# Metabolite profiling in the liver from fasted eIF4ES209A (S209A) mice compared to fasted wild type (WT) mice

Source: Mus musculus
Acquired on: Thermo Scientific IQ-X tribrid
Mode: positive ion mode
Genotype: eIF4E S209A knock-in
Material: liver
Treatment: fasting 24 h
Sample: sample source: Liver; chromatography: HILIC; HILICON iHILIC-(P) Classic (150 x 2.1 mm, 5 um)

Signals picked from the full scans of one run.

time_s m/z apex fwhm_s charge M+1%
398 212.118 3.1e5 9 - -
398 332.146 2.4e5 20 - -
398 378.137 2.4e5 10 - -
398 240.109 2.2e5 7 - -
399 264.126 5.2e5 6 - -
399 344.092 4.4e5 6 - -
399 250.051 3.8e5 12 - -
399 88.112 3.4e5 21 - -
399 230.140 3.4e5 23 - -
399 189.124 3.4e5 9 - -
399 134.081 2.8e5 9 - -
399 148.097 2.8e5 14 - -
399 206.103 2.4e5 18 - -
400 102.128 6.1e5 17 - -
400 199.181 3.8e5 23 - -
400 125.071 3.4e5 23 - -
400 95.060 3.4e5 23 - -
400 81.045 3.1e5 10 - -
402 298.142 5.7e5 6 - -
402 83.060 5.7e5 6 - -
402 309.130 5.4e5 11 - -
402 582.201 5.0e5 6 - -
402 165.114 4.0e5 21 - -
402 220.118 3.5e5 6 - -
402 111.055 3.2e5 23 - -
402 252.144 2.9e5 18 - -
402 101.071 2.7e5 17 - -
402 218.114 2.4e5 6 - -
402 112.087 2.0e5 18 - -
402 130.063 1.8e5 5 - -
402 255.091 1.7e5 5 - -
402 100.112 1.3e5 6 - -
404 90.091 4.3e5 53 - -
404 147.076 2.8e5 15 - -
404 196.074 2.1e5 8 - -
404 82.065 1.4e5 8 - -
404 166.098 9.8e4 17 - -
405 112.076 2.2e5 9 - -
405 400.133 2.1e5 8 - -
407 201.016 1.1e5 8 - -
407 304.101 1.0e5 11 - -
407 144.077 9.0e4 8 - -
407 533.167 7.8e4 8 - -
407 850.422 4.1e4 11 - -
408 274.188 4.2e5 12 - -
408 118.081 2.8e5 9 - -
408 234.097 2.5e5 9 - -
408 341.146 2.2e5 8 - -
408 156.102 1.4e5 9 - -
408 524.203 1.0e5 6 - -
408 204.087 1.0e5 23 - -
408 170.084 7.4e4 9 - -
408 172.153 6.9e4 39 - -
408 157.097 5.4e4 14 - -
408 167.082 4.4e4 14 - -
408 368.148 4.3e4 6 - -
408 150.055 4.2e4 14 - -
408 149.023 4.0e4 17 - -
410 194.085 4.8e5 23 - -
410 132.066 4.4e5 8 - -
410 824.149 3.8e5 6 1 27
410 151.054 3.0e5 8 - -
410 132.077 2.4e5 8 - -
410 248.149 2.3e5 9 - -
410 179.049 2.1e5 9 - -
410 453.166 2.1e5 11 - -
410 162.106 2.0e5 9 - -
410 138.055 1.7e5 15 - -
410 206.140 1.5e5 18 - -
410 263.161 1.3e5 9 - -
410 218.139 1.2e5 11 - -
410 378.213 1.2e5 9 - -
410 583.172 1.2e5 8 - -
410 185.627 1.1e5 14 - -
410 419.178 1.1e5 8 - -
410 87.279 1.0e5 9 - -
410 230.096 9.4e4 9 - -
410 158.118 8.6e4 9 - -
410 117.074 8.6e4 12 - -
410 529.181 8.5e4 9 - -
410 722.366 8.1e4 8 3 132
410 343.235 8.1e4 6 - -
410 560.206 8.0e4 9 - -
410 721.178 7.8e4 8 - -
410 304.176 7.6e4 8 - -
410 87.280 7.5e4 8 - -
410 279.093 7.2e4 15 - -
410 246.134 7.0e4 12 - -
410 247.075 5.8e4 6 - -
410 256.082 5.1e4 8 - -
410 329.146 5.0e4 12 - -
410 423.183 4.9e4 11 - -
410 126.066 4.5e4 15 - -
410 330.204 4.4e4 14 - -
410 226.144 4.3e4 14 - -
410 520.207 3.8e4 8 - -
411 160.097 4.6e5 11 1 9
411 364.197 4.3e5 9 - -
411 867.038 1.0e5 14 - -
411 272.126 9.3e4 14 - -
